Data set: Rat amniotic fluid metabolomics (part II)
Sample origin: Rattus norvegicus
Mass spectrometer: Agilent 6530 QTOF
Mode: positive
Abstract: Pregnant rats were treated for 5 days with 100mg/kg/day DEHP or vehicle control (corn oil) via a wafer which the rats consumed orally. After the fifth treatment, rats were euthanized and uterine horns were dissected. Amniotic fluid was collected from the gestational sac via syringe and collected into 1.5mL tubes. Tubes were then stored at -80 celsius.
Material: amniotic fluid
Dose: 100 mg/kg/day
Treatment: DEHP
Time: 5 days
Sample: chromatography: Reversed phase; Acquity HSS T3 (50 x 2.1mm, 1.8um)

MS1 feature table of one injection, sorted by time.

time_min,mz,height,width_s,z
1.47,301.144,7.6e3,10,-
1.47,307.044,5.1e3,13,-
1.47,454.220,5.1e3,10,1
1.47,421.094,3.5e3,15,-
1.47,448.209,3.5e3,9,-
1.47,188.054,3.0e3,7,-
1.47,329.143,2.5e3,11,-
1.47,418.252,2.0e3,11,-
1.48,399.112,6.9e3,12,-
1.48,166.073,3.9e3,7,-
1.48,385.132,2.6e3,6,-
1.49,231.083,6.7e3,10,-
1.49,405.190,3.4e3,16,-
1.49,258.108,3.9e3,9,-
1.50,142.943,3.0e3,15,-
1.52,280.092,5.0e3,7,-
1.52,112.051,4.1e3,8,-
1.53,438.252,2.0e3,10,-
1.54,447.203,2.9e3,10,-
1.54,155.087,5.0e3,11,-
1.55,216.054,8.9e3,13,-
1.55,146.081,8.1e3,8,-
1.55,228.085,5.0e3,4,-
1.55,88.103,3.8e3,14,-
1.55,347.150,3.8e3,10,-
1.55,206.102,3.5e3,6,-
1.55,470.189,2.3e3,9,-
1.55,549.346,1.9e3,5,-
1.56,285.178,3.7e3,11,-
1.56,249.055,2.0e3,4,-
1.57,251.064,3.8e3,16,-
1.57,274.094,2.9e3,4,-
1.58,176.066,8.1e3,15,-
1.58,431.211,3.6e3,6,-
1.58,269.088,3.5e3,25,-
1.59,247.050,2.1e3,5,-
1.60,218.138,1.2e4,5,1
1.60,189.073,1.9e3,7,-
1.62,128.070,3.4e3,38,-
1.62,183.147,2.0e3,6,-
1.63,211.058,3.0e3,5,-
1.63,129.065,2.0e3,7,-
1.64,159.093,2.0e3,5,-
1.64,85.015,4.1e3,6,-
1.64,144.064,2.4e3,3,-
1.64,231.003,1.9e3,3,-
1.65,126.039,8.1e3,6,-
1.65,150.053,7.3e3,5,-
1.65,136.043,5.5e3,8,-
1.66,215.027,8.9e3,5,-
1.66,130.073,5.9e3,4,-
1.67,176.051,9.2e3,12,-
1.69,194.118,4.9e3,47,1
1.71,130.085,3.6e3,9,-
1.71,145.045,2.3e3,12,-
1.71,174.991,2.3e3,11,-
1.72,122.030,3.2e3,12,-
1.72,120.067,1.9e3,9,-
1.73,147.075,3.3e3,24,-
1.74,115.039,8.1e3,9,-
1.74,72.081,6.7e3,46,-
1.74,212.092,2.8e3,9,-
1.75,155.060,3.4e3,2,-
1.75,223.087,3.3e3,9,-
1.75,215.019,2.1e3,5,-
1.76,221.092,6.8e3,10,-
1.76,203.079,4.4e3,7,-
1.76,151.057,3.3e3,14,-
1.76,100.040,2.7e3,9,-
1.76,141.102,2.7e3,4,-
1.78,173.042,5.8e3,11,-
1.79,152.064,2.4e3,16,-
1.80,168.064,1.2e4,6,-
1.80,443.130,9.6e3,4,1
1.81,559.152,2.8e3,3,1
1.81,284.100,2.7e3,6,-
1.81,270.095,2.1e3,2,-
1.83,307.046,2.6e3,4,-
1.84,116.069,5.5e3,35,-
1.84,246.011,3.5e3,7,1
1.84,295.158,2.4e3,13,-
1.84,184.042,6.0e3,5,-
1.84,73.012,2.4e3,6,-
1.85,206.044,5.3e3,6,-
1.85,276.145,4.1e3,12,-
1.87,157.084,2.1e3,7,-
1.88,178.122,3.1e3,42,-
1.89,160.096,2.2e3,10,-
1.89,203.053,2.3e3,12,-
1.89,177.948,2.0e3,26,-
1.91,130.086,2.8e3,28,-
1.92,174.992,2.2e3,31,-
1.92,152.067,1.9e3,14,-
1.93,375.115,3.3e3,4,1
1.93,144.987,1.9e3,45,-
1.94,155.080,2.7e3,10,-
1.95,262.165,2.6e3,7,-
1.97,150.057,2.4e3,22,-
1.98,212.091,6.9e3,5,-
2.03,274.155,4.6e3,19,-
2.03,132.003,2.6e3,43,-
2.03,143.037,1.9e3,18,-
2.04,275.153,2.9e3,13,-
2.04,126.087,2.8e3,13,-
2.06,182.985,4.6e3,44,-
2.06,211.092,4.0e3,3,-
2.08,297.102,7.3e3,4,1
2.08,142.097,4.3e3,9,1
2.08,151.037,1.9e3,23,-
2.09,145.045,2.0e3,7,-
2.10,125.071,1.1e4,9,-
2.15,187.039,2.6e3,9,-
2.16,231.072,6.9e3,6,-
2.16,94.065,4.9e3,9,-
2.16,163.086,3.7e3,10,-
2.17,136.074,5.9e3,9,-
2.19,196.028,4.3e3,15,-
2.19,161.018,2.8e3,15,-
2.20,129.979,1.9e3,7,-
2.21,172.977,9.3e3,44,-
2.21,140.068,2.5e3,38,-
2.23,241.154,4.0e3,6,1
2.24,203.051,2.9e3,17,-
2.24,226.107,2.6e3,5,-
2.26,185.042,2.2e3,6,-
2.27,245.150,4.8e3,14,-
2.28,217.153,2.1e3,10,-
2.28,145.045,2.1e3,11,-
2.29,110.009,3.8e3,45,-
2.30,144.101,4.6e3,7,-
2.31,266.150,2.8e3,3,-
2.32,158.003,4.4e3,45,-
2.32,126.980,4.4e3,44,-
2.32,298.115,2.0e3,5,-
2.33,142.965,3.5e3,44,-
2.34,320.098,4.1e3,6,-
2.34,97.970,3.1e3,43,-
2.41,178.087,2.2e3,11,-
2.41,239.047,2.0e3,6,-
2.44,571.114,2.3e3,6,-
2.45,204.005,4.0e3,9,-
2.45,467.052,2.4e3,8,-
2.45,93.039,1.9e3,9,-
2.46,451.621,3.9e3,7,2
2.46,759.183,3.6e3,8,1
2.46,265.976,1.9e3,8,-
2.47,369.079,1.1e4,8,1
2.47,578.131,9.6e3,6,1
2.47,331.131,7.1e3,7,1
2.47,107.017,5.2e3,8,-
2.47,765.204,4.9e3,6,1
2.47,737.202,2.9e3,7,1
2.47,685.262,2.8e3,6,1
2.47,714.217,2.3e3,6,-
2.47,594.106,2.0e3,4,-
2.47,758.185,2.0e3,5,-
2.47,484.596,1.9e3,7,2
2.47,542.159,1.9e3,6,-
2.48,397.079,6.5e3,6,1
2.48,148.042,5.6e3,8,-
2.48,584.147,4.3e3,7,-
2.48,759.188,3.9e3,8,1
2.48,572.118,3.9e3,7,-
2.48,550.138,3.1e3,7,1
2.48,549.133,2.3e3,6,-
2.48,564.130,2.1e3,7,2
2.48,946.255,2.0e3,7,-
2.50,266.114,2.0e3,3,-
2.50,320.062,6.4e3,6,1
2.51,298.080,3.9e3,7,-
2.51,239.046,3.1e3,3,-
2.52,237.051,5.6e3,10,-
2.53,130.051,2.0e3,10,-
2.54,166.978,4.5e3,5,-
2.55,142.932,2.6e3,5,-
2.55,86.067,7.7e3,5,-
2.55,157.969,3.9e3,4,-
2.55,72.054,3.7e3,4,-
2.55,116.038,3.4e3,7,-
2.55,109.978,3.3e3,4,-
2.61,121.076,4.3e3,2,-
2.62,121.046,7.6e3,2,-
2.62,167.007,5.2e3,2,-
2.62,221.095,4.2e3,5,-
2.62,100.071,3.2e3,2,-
2.63,157.998,4.2e3,2,-
2.63,142.961,3.2e3,2,-
2.63,110.004,3.1e3,2,-
2.63,147.106,2.7e3,3,-
2.64,305.081,4.5e3,3,1
2.65,223.086,2.1e3,5,-
2.65,143.993,2.0e3,4,-
2.66,158.003,4.8e3,27,-
2.67,118.086,6.0e3,53,-
2.69,116.070,3.1e3,151,-
2.70,86.097,7.3e3,52,-
2.70,97.970,3.3e3,57,-
2.70,147.112,2.4e3,38,-
2.71,140.067,2.6e3,25,-
2.73,175.118,1.9e3,7,-
2.74,127.049,5.5e3,7,-
2.74,161.540,4.0e3,7,-
2.75,265.080,7.0e3,7,1
2.75,128.070,2.3e3,55,-
2.75,151.036,1.9e3,15,-
2.76,254.136,3.1e3,10,-
2.77,157.083,3.7e3,7,-
2.77,168.064,3.5e3,7,-
2.78,227.655,6.1e3,13,-
2.79,182.985,5.2e3,150,-
2.80,250.094,7.5e3,5,1
2.80,194.117,4.1e3,60,-
2.80,211.107,2.9e3,4,-
2.81,169.096,5.9e3,8,-
2.81,199.106,3.8e3,8,-
2.85,328.140,5.6e3,8,-
2.85,295.129,2.8e3,11,1
2.86,61.009,2.1e3,12,-
2.87,228.155,1.9e3,16,-
2.89,267.078,3.7e3,5,-
2.89,254.135,2.5e3,3,-
2.90,189.125,2.3e3,11,-
2.90,130.085,2.0e3,4,-
2.90,486.188,2.9e3,3,-
2.91,129.979,2.3e3,20,-
2.91,129.639,1.9e3,9,-
2.92,158.007,4.3e3,4,-
2.93,483.196,2.1e3,5,-
2.94,187.039,3.6e3,6,-
2.97,143.996,1.9e3,20,-
2.98,202.142,9.7e3,7,1
2.98,326.146,2.5e3,7,1
3.00,188.568,2.1e3,9,-
3.01,283.123,4.2e3,6,1
3.06,171.063,4.3e3,6,-
3.06,227.105,2.0e3,5,-
3.10,200.072,1.1e4,6,-
3.11,419.183,3.7e3,5,1
3.11,151.046,2.4e3,8,-
3.11,240.097,1.9e3,3,-
3.13,146.117,8.7e3,6,-
3.14,100.113,2.3e3,6,-
3.19,142.061,1.9e3,6,-
3.20,155.118,2.2e3,7,-
3.24,384.116,1.1e4,6,1
3.24,520.176,2.9e3,8,1
3.25,115.539,2.0e3,16,-
3.25,319.035,2.9e3,12,-
3.25,142.063,2.5e3,5,-
3.26,299.092,6.4e3,16,1
3.26,152.047,1.9e3,16,-
3.27,202.108,9.8e3,9,1
3.27,493.148,7.5e3,4,1
3.27,90.056,6.9e3,9,1
3.27,499.158,6.6e3,13,1
3.27,264.083,5.5e3,16,-
3.27,315.063,4.3e3,13,-
3.27,734.233,4.2e3,10,1
3.27,696.286,3.9e3,4,1
3.27,158.033,3.8e3,8,-
3.27,481.171,3.1e3,8,1
3.27,740.250,2.6e3,11,1
3.27,718.267,2.5e3,9,1
3.27,156.046,2.2e3,6,-
3.27,274.039,2.1e3,13,-
3.28,492.142,5.9e3,4,-
3.28,120.531,4.7e3,15,-
3.28,111.526,4.5e3,16,-
3.28,290.083,4.1e3,9,1
3.28,247.080,3.6e3,7,-
3.28,319.038,3.6e3,4,-
3.28,184.097,3.0e3,5,-
3.28,151.049,2.3e3,4,-
3.28,116.029,2.1e3,45,-
3.28,241.091,2.1e3,8,-
3.29,367.621,2.5e3,10,-
3.30,188.568,2.0e3,6,-
3.30,359.189,3.3e3,15,1
3.33,301.067,3.2e3,3,-
3.35,140.068,2.2e3,14,-
3.38,279.134,3.4e3,13,1
3.39,129.979,2.3e3,16,-
3.39,203.031,2.3e3,5,-
3.40,176.075,1.9e3,5,-
3.41,219.054,4.1e3,7,-
3.41,59.050,2.2e3,6,-
3.41,151.036,2.0e3,19,-
3.42,147.117,3.3e3,6,-
3.44,100.112,7.9e3,5,1
3.44,923.013,2.0e3,92,-
3.48,193.094,2.0e3,7,-
3.49,61.008,3.7e3,11,-
3.49,203.026,3.4e3,12,-
3.49,143.997,2.3e3,20,-
3.49,147.115,2.1e3,3,-
3.50,175.116,2.3e3,15,-
3.51,256.075,3.8e3,4,-
3.51,278.058,3.2e3,6,-
3.53,256.077,4.0e3,6,1
3.54,145.075,2.8e3,6,-
3.55,217.104,5.6e3,8,1
3.55,132.092,1.0e4,4,-
3.55,197.129,3.4e3,5,-
3.55,655.218,3.2e3,6,-
3.55,196.098,2.8e3,6,-
3.56,147.060,5.7e3,7,-
3.56,243.054,5.5e3,9,-
3.56,131.065,2.9e3,8,-
3.56,142.063,2.1e3,5,-
3.57,413.179,9.5e3,5,1
3.57,289.051,8.5e3,7,1
3.57,431.170,6.5e3,7,1
3.57,161.086,6.1e3,7,-
3.57,144.080,5.2e3,7,-
3.57,651.224,4.9e3,6,1
3.57,118.080,4.6e3,3,-
3.57,143.070,3.2e3,7,-
3.57,160.090,2.6e3,6,-
3.57,249.061,2.0e3,5,-
3.58,653.221,6.0e3,6,1
3.58,133.081,4.2e3,8,-
3.58,245.049,2.5e3,9,-
3.58,656.220,1.9e3,6,1
3.59,130.067,6.1e3,7,-
3.59,447.136,3.6e3,7,1
3.59,675.202,2.1e3,6,1
3.59,170.061,2.0e3,7,-
3.59,221.096,1.9e3,6,-
3.60,226.105,1.1e4,9,-
3.63,312.131,6.0e3,9,1
3.64,384.116,1.1e4,4,1
3.64,334.114,8.8e3,4,1
3.65,129.979,2.4e3,7,-
3.68,132.102,1.0e4,92,-
3.70,140.073,3.2e3,8,-
3.71,201.045,4.9e3,5,-
3.72,89.531,5.2e3,5,-
3.72,181.083,2.3e3,4,-
3.72,98.536,2.3e3,5,-
3.75,197.129,2.2e3,5,-
3.75,215.097,1.1e4,4,1
3.77,219.054,9.3e3,5,-
3.77,59.050,5.3e3,5,-
3.77,107.542,3.2e3,5,-
3.77,129.985,2.5e3,3,-
3.80,111.010,1.9e3,6,-
3.80,194.117,4.0e3,88,-
3.81,131.523,2.5e3,5,-
3.83,143.995,2.5e3,6,-
3.85,136.057,2.2e3,4,-
3.85,127.033,2.0e3,9,-
3.85,461.213,3.9e3,4,1
3.87,376.196,4.9e3,4,-
3.87,118.086,4.4e3,92,-
3.88,158.004,5.2e3,110,-
3.90,185.128,5.9e3,6,1
3.90,153.138,3.3e3,4,-
3.96,144.987,2.3e3,45,-
4.00,184.993,2.1e3,3,-
4.05,181.085,3.3e3,4,-
4.05,143.959,2.2e3,70,-
4.05,151.036,1.9e3,22,-
4.06,181.088,3.3e3,4,-
4.08,158.997,2.2e3,40,-
4.09,229.153,2.7e3,10,-
4.10,224.092,1.9e3,6,-
4.12,126.983,6.3e3,52,-
4.12,187.093,3.0e3,6,-
4.12,129.979,2.8e3,29,-
4.13,143.997,2.6e3,15,-
4.14,217.095,5.5e3,6,-
4.14,286.140,2.3e3,8,-
4.15,236.128,4.7e3,4,-
4.17,139.073,4.3e3,4,-
4.19,140.068,2.4e3,51,-
4.20,234.079,1.9e3,9,-
4.20,296.137,5.8e3,4,-
4.20,142.966,3.6e3,97,-
4.20,96.962,2.0e3,46,-
4.21,127.985,1.9e3,60,-
4.25,182.080,2.1e3,12,-
4.26,115.076,2.7e3,10,-
4.27,166.080,2.7e3,3,-
4.28,175.034,4.4e3,7,-
4.28,220.119,3.1e3,5,-
4.29,126.984,6.4e3,27,-
4.29,251.071,5.4e3,6,-
4.30,226.016,2.2e3,11,1
4.30,281.114,2.6e3,11,-
4.31,215.022,4.8e3,8,-
4.32,129.982,2.6e3,4,-
4.33,135.101,2.0e3,5,-
4.35,158.117,1.0e4,5,1
4.38,146.067,2.0e3,4,-
4.39,96.962,1.9e3,49,-
4.40,129.979,3.1e3,21,-
4.40,178.122,2.1e3,33,-
4.41,225.106,4.8e3,3,1
4.41,247.085,3.8e3,4,-
4.42,247.173,3.0e3,6,-
